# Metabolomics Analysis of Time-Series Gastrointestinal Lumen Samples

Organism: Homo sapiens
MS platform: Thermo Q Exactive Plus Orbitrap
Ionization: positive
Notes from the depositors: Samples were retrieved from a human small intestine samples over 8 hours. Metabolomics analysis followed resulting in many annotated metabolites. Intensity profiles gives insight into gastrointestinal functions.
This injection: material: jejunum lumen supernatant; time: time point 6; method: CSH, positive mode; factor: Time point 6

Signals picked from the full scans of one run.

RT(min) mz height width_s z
6.70 144.175 1.8e5 23 -
6.70 297.263 1.1e5 7 -
6.70 140.998 9.7e4 4 -
6.70 490.871 8.6e4 3 -
6.71 214.958 1.7e5 9 -
6.71 469.331 1.2e5 6 -
6.71 214.061 1.2e5 6 -
6.71 334.237 1.0e5 16 -
6.71 214.116 1.6e5 11 -
6.72 298.275 1.3e5 9 -
6.72 140.069 1.1e5 3 -
6.72 456.858 1.0e5 4 -
6.73 196.160 1.7e5 42 -
6.73 196.223 8.3e4 5 -
6.74 173.079 1.8e5 26 -
6.74 158.022 8.3e4 4 -
6.74 159.027 1.3e5 29 -
6.74 724.491 1.3e5 3 1
6.74 679.433 1.1e5 4 -
6.74 198.134 9.0e4 6 -
6.74 449.156 8.3e4 2 -
6.75 142.004 3.6e5 10 -
6.75 140.998 1.1e5 4 -
6.77 196.162 1.6e5 25 -
6.77 717.389 1.2e5 4 -
6.78 215.036 9.3e4 17 -
6.78 157.084 8.2e4 12 -
6.79 140.998 1.1e5 15 -
6.80 336.252 1.9e5 44 -
6.80 214.118 1.0e5 6 -
6.80 142.160 1.0e5 2 -
6.80 410.858 1.3e5 11 -
6.80 260.152 8.4e4 4 -
6.81 214.075 5.1e5 57 -
6.81 214.113 2.1e5 10 -
6.81 412.855 8.8e4 7 -
6.82 170.118 9.0e4 2 -
6.83 422.883 1.6e5 3 -
6.84 142.004 3.8e5 15 -
6.84 213.228 1.6e5 11 -
6.84 215.106 1.2e5 4 -
6.84 122.097 1.2e5 3 -
6.84 196.120 1.1e5 5 -
6.84 360.325 9.7e4 2 -
6.84 478.845 1.1e5 8 -
6.84 813.687 1.1e5 5 -
6.84 198.957 8.9e4 3 -
6.85 196.181 1.8e5 5 -
6.85 198.197 1.5e5 4 -
6.86 214.110 3.5e5 17 -
6.86 943.740 3.3e5 8 -
6.86 158.035 1.3e5 24 -
6.86 787.671 1.3e5 6 1
6.86 945.747 1.1e5 3 -
6.86 692.837 1.1e5 8 -
6.87 220.052 1.6e5 8 -
6.87 414.870 1.4e5 13 -
6.87 214.120 1.1e5 5 -
6.87 572.438 1.1e5 2 -
6.87 157.992 9.0e4 5 -
6.87 555.468 4.7e5 6 -
6.87 356.911 3.1e5 159 -
6.89 562.522 3.3e5 5 1
6.89 398.899 1.9e5 3 -
6.89 163.113 1.6e5 4 -
6.89 492.886 9.4e4 11 -
6.89 147.081 8.9e4 4 -
6.90 590.554 2.6e5 5 1
6.91 137.124 4.4e5 4 -
6.91 137.127 2.7e5 4 -
6.91 438.350 2.6e5 132 -
6.91 1083.934 2.3e5 5 1
6.91 589.533 2.3e5 3 -
6.91 137.375 1.8e5 4 -
6.91 492.441 1.3e5 4 -
6.91 144.132 1.3e5 4 -
6.91 548.743 1.3e5 4 -
6.91 205.123 1.2e5 4 -
6.91 548.279 8.5e4 4 -
6.91 575.517 5.1e5 6 -
6.91 844.691 3.7e5 5 1
6.91 152.071 1.5e5 7 -
6.91 137.378 1.1e5 4 -
6.92 196.181 1.6e5 3 -
6.93 304.177 1.3e5 5 -
6.93 822.645 1.1e5 5 -
6.94 944.743 2.5e5 7 -
6.94 196.221 1.1e5 13 -
6.95 196.180 1.7e5 4 -
6.96 866.673 4.7e5 7 1
6.96 591.498 2.0e5 4 -
6.96 346.882 1.4e5 5 -
6.96 172.134 1.1e5 4 -
6.96 157.084 8.3e4 4 -
6.97 196.160 1.6e5 6 -
6.97 214.065 1.6e5 14 -
6.97 196.162 1.1e5 6 -
6.97 122.097 1.0e5 2 -
6.98 196.122 1.0e5 14 -
6.99 158.020 1.0e5 6 -
